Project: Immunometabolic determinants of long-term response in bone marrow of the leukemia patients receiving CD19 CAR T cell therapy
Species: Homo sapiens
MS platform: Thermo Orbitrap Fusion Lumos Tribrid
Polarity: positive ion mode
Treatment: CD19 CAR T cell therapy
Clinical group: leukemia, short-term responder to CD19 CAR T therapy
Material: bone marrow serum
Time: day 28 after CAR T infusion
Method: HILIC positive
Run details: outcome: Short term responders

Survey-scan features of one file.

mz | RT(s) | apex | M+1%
241.2038 | 340 | 3.6e5 | 36
360.2744 | 340 | 3.4e5 | -
144.9822 | 340 | 2.8e5 | -
318.1272 | 340 | 2.6e5 | -
285.0945 | 340 | 2.0e5 | -
459.2502 | 340 | 2.0e5 | -
126.0662 | 340 | 1.7e5 | -
182.1652 | 340 | 2.9e5 | -
478.1971 | 341 | 5.5e5 | 32
534.3164 | 341 | 4.2e5 | 30
488.3064 | 341 | 2.8e5 | -
172.0869 | 341 | 1.9e5 | -
605.2369 | 341 | 1.7e5 | 45
170.1288 | 341 | 6.7e5 | -
112.0505 | 341 | 4.0e5 | -
134.1175 | 341 | 3.5e5 | -
317.1431 | 341 | 2.8e5 | -
582.2444 | 341 | 2.1e5 | -
312.2171 | 341 | 1.9e5 | -
308.1857 | 342 | 3.4e5 | -
137.0709 | 342 | 2.4e5 | -
532.3325 | 342 | 1.7e5 | -
139.9879 | 342 | 2.0e5 | -
273.1309 | 342 | 1.8e5 | -
83.0604 | 343 | 8.7e5 | -
197.1284 | 343 | 2.3e5 | -
140.0019 | 343 | 1.1e6 | 6
118.0862 | 343 | 5.0e5 | -
537.8787 | 343 | 2.7e5 | 20
236.1761 | 343 | 2.2e5 | -
274.2013 | 343 | 2.2e5 | -
284.1467 | 344 | 1.4e6 | 12
130.0611 | 344 | 1.1e6 | 4
200.9966 | 344 | 3.2e5 | -
264.0494 | 344 | 2.1e5 | -
200.0230 | 344 | 1.7e5 | -
181.0285 | 345 | 8.0e5 | 9
105.1099 | 345 | 6.2e5 | -
75.0997 | 345 | 4.3e5 | -
153.0407 | 345 | 2.1e5 | -
73.0760 | 345 | 1.8e5 | -
269.2265 | 345 | 1.7e5 | -
158.1539 | 345 | 1.8e6 | 10
560.1140 | 345 | 1.2e6 | 24
428.0693 | 345 | 8.9e5 | -
199.0012 | 345 | 8.4e5 | -
384.0795 | 345 | 4.6e5 | -
200.0376 | 345 | 2.7e5 | -
245.1861 | 345 | 2.0e5 | -
217.1047 | 345 | 2.0e5 | -
230.1400 | 345 | 1.9e5 | -
190.0976 | 345 | 1.9e5 | -
521.2720 | 345 | 1.7e5 | -
472.3030 | 346 | 1.3e6 | 34
467.3478 | 346 | 9.0e5 | -
339.2681 | 346 | 4.5e5 | -
479.2287 | 346 | 3.5e5 | -
330.2275 | 346 | 2.1e5 | -
234.1966 | 346 | 2.0e5 | -
302.1963 | 346 | 2.0e5 | -
151.0866 | 346 | 1.2e6 | -
383.1045 | 346 | 6.3e5 | -
526.2644 | 347 | 1.2e6 | -
463.2327 | 347 | 8.0e5 | 30
178.2877 | 347 | 5.1e5 | -
90.0913 | 347 | 3.1e5 | -
74.0983 | 347 | 1.9e5 | -
299.1391 | 348 | 1.7e6 | 19
585.2703 | 348 | 8.7e5 | 42
332.2433 | 348 | 6.1e5 | -
283.1077 | 348 | 3.1e5 | -
72.0807 | 348 | 2.4e5 | -
304.0564 | 348 | 3.5e5 | -
377.1456 | 348 | 2.6e5 | -
178.2907 | 348 | 2.5e5 | -
102.9750 | 348 | 2.1e5 | -
581.2393 | 348 | 1.7e5 | -
665.2454 | 349 | 4.3e5 | -
318.1814 | 349 | 2.5e5 | -
148.1139 | 349 | 1.7e5 | -
120.0806 | 349 | 5.2e5 | -
190.0499 | 349 | 5.0e5 | -
494.2852 | 349 | 2.0e5 | -
342.2121 | 350 | 3.0e5 | -
86.0964 | 351 | 1.9e6 | -
140.0019 | 351 | 1.2e6 | -
347.1675 | 351 | 5.1e5 | -
391.1940 | 351 | 2.9e5 | -
158.0125 | 351 | 1.9e5 | -
124.0869 | 351 | 1.5e6 | -
120.0807 | 351 | 7.5e5 | 13
118.0862 | 351 | 5.3e5 | -
386.2384 | 351 | 4.1e5 | -
458.3477 | 351 | 2.6e5 | -
170.9698 | 351 | 1.8e5 | -
217.1047 | 351 | 1.7e5 | -
129.1022 | 352 | 1.0e6 | 8
125.1073 | 352 | 7.4e5 | 9
532.2514 | 352 | 6.9e5 | 37
430.2645 | 352 | 3.9e5 | -
75.0997 | 352 | 3.6e5 | -
156.9840 | 352 | 2.7e5 | -
303.1416 | 352 | 2.6e5 | -
474.2904 | 352 | 2.1e5 | -
444.3798 | 352 | 2.0e5 | -
137.1073 | 352 | 1.9e5 | -
450.0511 | 352 | 1.9e5 | -
113.0458 | 352 | 1.7e5 | -
83.0603 | 352 | 8.2e5 | -
301.1185 | 352 | 4.8e5 | -
81.0447 | 352 | 4.6e5 | -
261.0676 | 352 | 2.5e5 | -
220.1081 | 352 | 1.9e5 | -
524.2487 | 353 | 4.2e5 | -
137.0458 | 353 | 3.7e5 | -
281.1594 | 353 | 2.6e5 | -
471.1760 | 353 | 2.4e5 | -
464.2825 | 353 | 2.1e5 | -
126.1364 | 354 | 5.9e5 | -
331.1904 | 354 | 1.7e5 | -
85.0760 | 354 | 2.9e5 | -
115.0865 | 355 | 1.9e5 | -
126.1364 | 355 | 5.3e5 | -
456.3319 | 355 | 1.9e5 | 25
141.9991 | 356 | 7.0e5 | -
107.0490 | 356 | 2.7e5 | -
123.9885 | 357 | 2.0e5 | -
265.1770 | 358 | 1.3e6 | 11
206.1400 | 358 | 2.8e5 | 15
207.1240 | 358 | 2.6e5 | 9
106.0862 | 358 | 3.5e5 | 5
126.0913 | 359 | 2.6e5 | -
172.0968 | 359 | 2.3e5 | -
156.1131 | 359 | 3.9e5 | 8
280.1544 | 360 | 4.5e5 | -
296.0701 | 360 | 4.0e5 | -
489.1283 | 360 | 1.9e5 | -
102.1277 | 360 | 1.8e5 | -
86.0964 | 361 | 2.0e6 | -
246.1701 | 362 | 9.1e5 | 12
304.2120 | 362 | 2.9e5 | 17
177.0436 | 363 | 1.2e6 | -
713.0664 | 363 | 1.1e6 | 9
711.0694 | 363 | 9.8e5 | 8
338.0503 | 363 | 8.3e5 | -
285.0471 | 363 | 7.3e5 | -
340.0472 | 363 | 6.2e5 | -
709.0723 | 363 | 5.5e5 | -
717.0604 | 363 | 5.2e5 | 8
287.0442 | 363 | 4.5e5 | -
181.0376 | 363 | 3.5e5 | -
446.0536 | 363 | 2.4e5 | 28
391.0536 | 363 | 1.9e5 | -
339.0485 | 363 | 1.8e5 | -
179.0406 | 364 | 1.1e6 | -
283.0500 | 364 | 4.4e5 | -
336.0533 | 364 | 3.5e5 | -
342.0442 | 364 | 2.6e5 | -
102.1277 | 364 | 2.1e5 | -
393.0505 | 364 | 1.8e5 | -
444.0567 | 364 | 1.7e5 | -
208.1161 | 365 | 7.8e5 | 10
207.1128 | 365 | 4.7e5 | -
430.0914 | 366 | 1.5e6 | 17
83.0603 | 366 | 6.4e5 | -
105.1103 | 366 | 2.9e5 | -
254.0595 | 367 | 1.9e6 | 11
124.0869 | 367 | 7.0e5 | -
111.0553 | 367 | 4.6e5 | -
633.2552 | 367 | 3.9e5 | 35
447.1180 | 367 | 3.8e5 | -
170.1288 | 367 | 3.8e5 | 8
81.0447 | 367 | 3.8e5 | -
106.0862 | 367 | 3.5e5 | -
152.0706 | 367 | 3.0e5 | -
296.0701 | 367 | 2.8e5 | -
265.1183 | 368 | 2.0e6 | 13
537.3660 | 368 | 1.0e6 | 30
428.0693 | 368 | 3.5e5 | 17
117.0481 | 368 | 3.3e5 | -
130.0498 | 368 | 2.7e5 | -
603.2928 | 368 | 3.3e5 | 29
144.9822 | 369 | 1.1e6 | 6
126.1364 | 369 | 6.5e5 | -
80.1310 | 369 | 4.8e5 | -
361.2738 | 369 | 3.6e5 | -
117.1135 | 369 | 2.3e5 | -
355.2631 | 369 | 2.4e5 | -
523.3506 | 370 | 3.0e5 | -
316.0963 | 370 | 2.4e5 | -
246.1085 | 370 | 2.3e5 | -
369.0797 | 371 | 1.4e6 | 13
182.0747 | 371 | 8.5e5 | 9
125.1073 | 371 | 6.4e5 | -
267.1436 | 371 | 2.3e5 | -
284.1704 | 371 | 1.9e5 | -
118.0865 | 371 | 7.4e5 | -
246.1238 | 371 | 6.0e5 | 13
435.0515 | 371 | 3.6e5 | 17
438.2979 | 371 | 2.0e5 | -
173.1285 | 372 | 2.1e6 | 9
254.0594 | 372 | 2.0e6 | 11
430.0914 | 372 | 1.7e6 | 20
265.1183 | 372 | 1.0e6 | -
447.1181 | 372 | 3.8e5 | -
178.2884 | 372 | 2.8e5 | -
103.0500 | 372 | 1.8e5 | -
83.0604 | 372 | 9.3e5 | 5
124.0869 | 372 | 9.1e5 | -
532.2513 | 372 | 7.9e5 | 34
126.1364 | 372 | 7.6e5 | -
244.1544 | 372 | 6.9e5 | 10
452.0733 | 372 | 5.7e5 | -
146.1176 | 372 | 5.0e5 | -
80.1310 | 372 | 4.9e5 | -
81.0447 | 372 | 4.7e5 | -
149.0961 | 372 | 4.4e5 | -
88.0757 | 372 | 4.1e5 | -
239.1490 | 372 | 3.7e5 | 16
114.0661 | 372 | 3.6e5 | -
139.1230 | 372 | 3.5e5 | -
202.2165 | 372 | 2.6e5 | -
547.2903 | 372 | 2.4e5 | -
124.9998 | 372 | 2.4e5 | -
156.1131 | 372 | 2.3e5 | -
98.9842 | 372 | 2.2e5 | -
248.1700 | 372 | 2.1e5 | -
253.1046 | 372 | 2.1e5 | -
111.0917 | 372 | 1.9e5 | -
106.0862 | 373 | 9.0e5 | -
257.0745 | 373 | 5.1e5 | -
74.0964 | 374 | 2.1e6 | -
132.1019 | 374 | 3.5e5 | -
266.1655 | 374 | 2.0e5 | -
111.0553 | 375 | 3.6e5 | -
507.3190 | 375 | 3.4e5 | -
156.9840 | 375 | 2.8e5 | -
100.1120 | 375 | 2.7e5 | -
113.0458 | 375 | 1.8e5 | -
267.1339 | 375 | 3.7e5 | 18
101.0709 | 375 | 3.3e5 | -
525.3296 | 375 | 2.5e5 | -
280.1366 | 375 | 1.7e5 | 23
304.1293 | 375 | 1.7e5 | -
299.1392 | 376 | 9.6e5 | 19
83.0603 | 376 | 8.1e5 | -
259.0496 | 376 | 4.3e5 | -
88.0505 | 376 | 2.7e5 | -
99.0665 | 376 | 2.2e5 | -
112.0505 | 377 | 1.7e6 | -
244.0929 | 377 | 9.7e5 | -
134.1175 | 377 | 6.2e5 | -
266.0747 | 377 | 5.5e5 | -
89.0345 | 377 | 3.7e5 | -
245.0995 | 377 | 4.3e5 | -
223.1177 | 377 | 3.4e5 | -
120.1019 | 378 | 2.8e5 | -
106.0862 | 378 | 1.3e6 | -
209.0557 | 380 | 1.0e6 | -
481.3035 | 380 | 4.7e5 | -
211.1441 | 380 | 4.4e5 | 13
155.0451 | 380 | 4.0e5 | -
283.0328 | 380 | 3.4e5 | -
179.0452 | 380 | 2.8e5 | -
116.0818 | 380 | 2.6e5 | -
130.0975 | 380 | 2.4e5 | -
380.2559 | 380 | 1.4e6 | 21
264.2686 | 380 | 5.8e5 | 18
412.2847 | 380 | 5.2e5 | 32
466.3161 | 380 | 4.2e5 | 27
289.0409 | 380 | 3.6e5 | -
97.0760 | 380 | 3.6e5 | -
402.2350 | 380 | 3.3e5 | 21
430.2953 | 380 | 3.1e5 | 30
87.0553 | 380 | 2.4e5 | -
488.2981 | 380 | 2.3e5 | 35
483.3425 | 380 | 1.9e5 | 42
490.2805 | 380 | 1.8e5 | -
187.1441 | 380 | 1.8e5 | -
83.0603 | 381 | 9.3e5 | -
105.0658 | 381 | 6.3e5 | 10
115.0866 | 381 | 4.4e5 | -
358.2072 | 381 | 4.3e5 | -
207.1240 | 381 | 4.1e5 | -
142.0863 | 381 | 3.3e5 | -
144.0655 | 381 | 3.3e5 | -
444.3795 | 381 | 3.1e5 | 28
294.1338 | 381 | 2.8e5 | -
130.1590 | 381 | 2.6e5 | -
225.1599 | 381 | 2.4e5 | -
228.1959 | 381 | 2.3e5 | -
202.1801 | 381 | 2.0e5 | -
238.1439 | 381 | 2.0e5 | -
285.0945 | 381 | 1.9e5 | -
106.0862 | 381 | 2.2e6 | 4
362.0888 | 381 | 8.6e5 | 19
399.2506 | 381 | 5.3e5 | -
337.1463 | 381 | 4.3e5 | -
245.9827 | 381 | 3.0e5 | -
382.2716 | 381 | 2.6e5 | 29
339.1327 | 381 | 1.7e5 | -
454.2926 | 382 | 1.2e6 | 32
449.3372 | 382 | 6.9e5 | 27
89.0709 | 382 | 5.7e5 | -
114.0662 | 382 | 4.0e5 | -
432.3106 | 382 | 2.6e5 | 36
339.2681 | 382 | 2.3e5 | -
178.2901 | 382 | 1.8e5 | -
246.1085 | 382 | 1.2e6 | 8
89.0345 | 382 | 7.2e5 | -
314.1811 | 382 | 4.8e5 | -
197.1284 | 382 | 4.5e5 | 12
152.0706 | 382 | 3.8e5 | -
297.1545 | 382 | 2.2e5 | -
86.0600 | 382 | 2.0e5 | -
574.2416 | 382 | 1.8e5 | -
83.0603 | 383 | 8.7e5 | 6
206.1400 | 383 | 5.9e5 | 14
165.1134 | 383 | 2.3e5 | -
378.2402 | 384 | 6.1e5 | 23
126.1364 | 384 | 6.1e5 | -
89.0709 | 384 | 5.1e5 | -
262.2530 | 384 | 2.0e5 | -
244.0792 | 384 | 4.2e5 | -
537.8788 | 384 | 3.0e5 | -
74.0600 | 384 | 3.0e5 | -
152.0473 | 384 | 2.5e5 | -
184.0639 | 384 | 1.7e5 | -
140.0019 | 385 | 1.4e6 | -
124.0869 | 385 | 7.9e5 | -
89.0345 | 385 | 1.3e6 | -
191.0849 | 385 | 8.3e5 | 8
211.0998 | 385 | 2.4e5 | -
257.2265 | 386 | 2.7e5 | -
200.0230 | 387 | 3.0e5 | -
217.1047 | 387 | 2.5e5 | -
125.1073 | 387 | 1.0e6 | -
83.0604 | 387 | 8.8e5 | -
216.1707 | 387 | 3.0e5 | -
76.0757 | 387 | 2.4e5 | -
80.9478 | 387 | 1.9e5 | -
181.0285 | 388 | 9.6e5 | -
523.3143 | 388 | 2.6e5 | 31
162.9070 | 388 | 1.9e5 | -
377.1664 | 388 | 2.9e5 | -
296.1494 | 389 | 1.3e6 | -
242.1000 | 389 | 5.9e5 | -
119.0684 | 389 | 5.8e5 | -
104.0818 | 389 | 4.5e5 | -
268.0727 | 389 | 3.4e5 | -
220.1180 | 389 | 3.4e5 | -
139.9879 | 389 | 2.5e5 | -
352.2248 | 389 | 1.8e5 | -
246.0908 | 390 | 1.8e6 | 10
265.0575 | 390 | 2.6e5 | -
211.0535 | 390 | 5.0e5 | -
210.9931 | 390 | 4.3e5 | -
274.1650 | 390 | 3.0e5 | -
157.9746 | 390 | 2.8e5 | -
146.0600 | 391 | 1.9e6 | 12
221.0922 | 391 | 9.0e5 | 16
122.0811 | 391 | 4.5e5 | -
370.1155 | 391 | 4.4e5 | -
371.1189 | 391 | 3.3e5 | -
253.1282 | 391 | 2.9e5 | -
195.1128 | 391 | 2.6e5 | -
536.1979 | 391 | 1.7e5 | -
159.0917 | 391 | 2.0e6 | 13
119.0685 | 391 | 2.0e6 | 9
144.0808 | 391 | 1.6e6 | -
243.0532 | 391 | 1.4e6 | 12
150.0631 | 391 | 1.0e6 | -
132.0525 | 391 | 8.7e5 | 9
249.0611 | 391 | 7.6e5 | -
108.0525 | 391 | 6.8e5 | -
276.1806 | 391 | 6.4e5 | -
149.0597 | 391 | 5.8e5 | -
131.0491 | 391 | 5.5e5 | -
336.0488 | 391 | 5.3e5 | 20
107.0491 | 391 | 5.1e5 | -
530.1039 | 391 | 4.5e5 | 23
275.1103 | 391 | 3.3e5 | -
409.1868 | 391 | 3.2e5 | -
117.0573 | 391 | 3.2e5 | -
335.0458 | 391 | 2.9e5 | -
270.1548 | 391 | 2.6e5 | -
160.0758 | 391 | 2.4e5 | -
219.0765 | 391 | 2.3e5 | -
115.0542 | 391 | 2.0e5 | -
409.1264 | 391 | 1.9e5 | -
158.0838 | 391 | 1.9e5 | -
408.1800 | 391 | 1.7e5 | -
264.0542 | 391 | 1.7e5 | -
126.0120 | 392 | 1.2e6 | -
218.0925 | 392 | 1.0e6 | 11
91.0542 | 392 | 8.6e5 | -
132.0808 | 392 | 8.1e5 | -
170.0599 | 392 | 6.4e5 | -
92.0575 | 392 | 5.8e5 | -
145.0760 | 392 | 4.6e5 | -
